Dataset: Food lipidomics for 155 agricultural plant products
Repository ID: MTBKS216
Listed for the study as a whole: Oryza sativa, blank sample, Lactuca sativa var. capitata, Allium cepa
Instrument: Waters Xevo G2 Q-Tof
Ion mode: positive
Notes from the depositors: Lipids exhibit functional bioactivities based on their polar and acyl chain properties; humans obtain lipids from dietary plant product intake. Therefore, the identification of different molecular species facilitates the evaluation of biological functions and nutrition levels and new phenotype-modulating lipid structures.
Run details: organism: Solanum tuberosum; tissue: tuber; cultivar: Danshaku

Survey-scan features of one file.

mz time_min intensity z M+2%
782.557 3.65 4.8e2 - -
142.124 3.65 2.7e2 - -
733.574 3.67 4.4e2 - -
686.479 3.67 3.4e2 - -
698.469 3.68 4.4e2 - -
535.470 3.68 4.4e2 - -
151.127 3.68 3.6e2 - -
755.557 3.69 8.0e2 - -
338.349 3.69 7.5e2 - -
171.149 3.69 6.9e2 - -
712.522 3.69 4.6e2 - -
190.960 3.73 5.3e2 - -
712.506 3.73 4.8e2 - -
199.169 3.73 4.6e2 - -
798.556 3.73 2.8e2 - -
170.128 3.76 4.8e2 - -
167.034 3.76 4.3e2 - -
566.381 3.76 2.9e2 - -
188.959 3.78 6.2e2 - -
806.541 3.78 5.1e2 - -
335.259 3.78 4.3e2 - -
796.565 3.81 4.0e2 - -
803.531 3.81 3.8e2 - -
758.572 3.81 2.6e2 - -
752.513 3.81 2.5e2 - -
149.025 3.83 6.8e2 - -
787.573 3.83 3.2e2 - -
840.591 3.85 4.0e2 - -
753.546 3.85 3.7e2 - -
690.513 3.87 5.1e2 - -
147.933 3.89 7.9e2 - -
599.504 3.89 6.7e2 - -
1047.533 3.89 5.0e2 - -
774.569 3.89 4.7e2 - -
183.149 3.89 2.4e2 - -
979.582 3.91 8.4e2 - -
147.930 3.91 6.7e2 - -
966.612 3.91 4.2e2 - -
392.288 3.93 3.4e2 - -
770.585 3.95 6.8e2 - -
600.497 3.95 2.7e2 - -
820.524 4.01 2.3e2 - -
427.381 4.07 5.9e2 - -
782.784 4.07 3.7e2 - -
976.693 4.09 3.5e2 - -
392.296 4.09 3.0e2 - -
207.158 4.12 4.4e2 - -
754.552 4.12 2.3e2 - -
169.135 4.13 4.0e2 - -
147.930 4.15 7.2e2 - -
788.541 4.15 6.6e2 - -
591.498 4.15 5.3e2 - -
690.504 4.15 3.7e2 - -
1541.126 4.16 8.3e2 - -
1515.120 4.16 3.9e2 - -
720.556 4.19 2.7e2 - -
885.448 4.23 2.4e2 - -
738.510 4.25 8.3e2 - -
1542.150 4.25 7.6e2 - -
802.549 4.25 6.6e2 - -
759.716 4.25 4.2e2 - -
1500.086 4.25 4.0e2 - -
740.529 4.28 8.1e2 - -
419.313 4.28 2.7e2 - -
137.108 4.30 2.6e2 - -
803.575 4.30 2.5e2 - -
171.152 4.31 5.6e2 - -
632.527 4.31 5.4e2 - -
279.161 4.31 5.3e2 - -
673.565 4.31 4.6e2 - -
183.147 4.31 3.3e2 - -
759.472 4.33 6.5e2 - -
672.536 4.33 6.1e2 - -
167.036 4.33 3.1e2 - -
251.132 4.33 2.5e2 - -
768.528 4.34 3.6e2 - -
671.557 4.34 3.4e2 - -
391.281 4.37 7.2e2 - -
429.374 4.37 6.7e2 - -
595.479 4.37 5.9e2 - -
732.550 4.37 5.6e2 - -
672.556 4.37 5.2e2 - -
806.560 4.37 3.9e2 1 -
815.623 4.38 5.6e2 - -
730.507 4.38 4.6e2 - -
128.108 4.38 4.0e2 - -
814.659 4.38 4.0e2 - -
207.164 4.38 3.6e2 - -
808.578 4.38 2.4e2 - -
842.633 4.41 8.0e2 - -
190.958 4.41 6.1e2 - -
813.623 4.41 6.1e2 - -
170.130 4.43 6.9e2 - -
337.273 4.43 5.0e2 - -
151.125 4.43 3.4e2 - -
142.123 4.43 3.0e2 - -
840.626 4.45 4.6e2 - -
839.635 4.45 3.3e2 - -
1005.744 4.45 2.8e2 - -
715.508 4.47 5.0e2 - -
139.126 4.47 3.2e2 - -
392.289 4.47 2.8e2 - -
691.521 4.47 2.6e2 - -
811.617 4.49 4.4e2 - -
717.526 4.49 3.4e2 - -
169.136 4.52 5.9e2 - -
149.022 4.52 5.6e2 - -
838.564 4.52 4.8e2 1 -
695.480 4.52 3.3e2 - -
301.221 4.52 2.6e2 - -
188.961 4.53 5.2e2 - -
183.145 4.55 2.7e2 - -
335.259 4.57 6.7e2 - -
773.576 4.57 6.1e2 - -
337.276 4.57 5.8e2 - -
190.959 4.57 4.9e2 - -
763.596 4.57 4.4e2 - -
648.556 4.57 2.6e2 - -
803.592 4.57 2.4e2 - -
147.936 4.60 8.2e2 - -
1489.109 4.60 6.0e2 - -
594.503 4.60 4.0e2 - -
788.514 4.60 2.8e2 - -
845.662 4.63 5.2e2 - -
695.456 4.63 3.8e2 - -
799.576 4.63 2.3e2 - -
690.508 4.66 6.5e2 - -
774.608 4.66 5.1e2 - -
149.936 4.66 4.7e2 - -
809.585 4.67 6.3e2 - -
582.583 4.67 3.2e2 - -
151.126 4.67 2.9e2 - -
597.615 4.68 3.8e2 - -
842.586 4.68 3.0e2 1 -
757.552 4.70 8.2e2 - -
171.154 4.70 7.9e2 - -
279.170 4.70 2.2e2 - -
696.652 4.71 5.6e2 - -
716.505 4.73 4.4e2 - -
392.294 4.74 3.3e2 - -
830.576 4.74 2.8e2 - -
757.536 4.75 4.6e2 - -
691.532 4.75 2.9e2 - -
808.569 4.76 6.2e2 - -
688.488 4.76 4.3e2 1 -
842.557 4.76 4.3e2 - -
774.589 4.76 2.8e2 - -
773.564 4.76 2.5e2 - -
199.175 4.77 7.2e2 - -
427.371 4.78 3.3e2 - -
335.260 4.79 5.5e2 - -
673.480 4.79 4.3e2 - -
629.448 4.79 3.6e2 - -
392.290 4.80 3.9e2 - -
301.217 4.80 3.8e2 - -
695.471 4.80 3.0e2 - -
716.510 4.80 2.9e2 - -
817.570 4.81 4.0e2 - -
678.560 4.81 3.3e2 - -
183.150 4.82 5.3e2 - -
313.278 4.82 4.1e2 - -
750.630 4.82 3.6e2 - -
678.603 4.82 3.3e2 - -
615.483 4.82 3.2e2 - -
655.482 4.84 7.4e2 - -
705.584 4.84 6.0e2 - -
814.616 4.84 5.8e2 - -
806.577 4.84 4.6e2 - -
574.481 4.84 3.4e2 - -
574.508 4.84 2.8e2 - -
704.574 4.85 7.2e2 - -
678.575 4.85 4.7e2 - -
151.124 4.85 4.6e2 - -
279.161 4.85 4.2e2 - -
996.641 4.85 3.5e2 - -
171.150 4.87 4.8e2 - -
708.568 4.87 4.6e2 - -
715.522 4.87 4.0e2 - -
155.122 4.87 2.5e2 - -
219.179 4.87 2.3e2 - -
641.498 4.88 2.6e2 - -
705.568 4.88 2.6e2 - -
664.581 4.90 2.3e2 - -
690.535 4.90 5.0e2 - -
713.498 4.90 3.8e2 - -
690.510 4.90 7.4e2 - -
655.470 4.90 5.2e2 - -
139.126 4.90 3.6e2 - -
691.591 4.90 3.0e2 - -
744.558 4.91 2.4e2 - -
723.413 4.91 2.3e2 - -
719.455 4.91 3.9e2 - -
697.489 4.91 2.6e2 - -
612.183 4.92 4.7e2 - -
844.615 4.92 4.0e2 - -
1236.884 4.92 3.6e2 - -
691.523 4.92 2.8e2 1 -
649.566 4.92 2.2e2 - -
780.539 4.92 7.6e2 1 -
677.589 4.92 7.5e2 - -
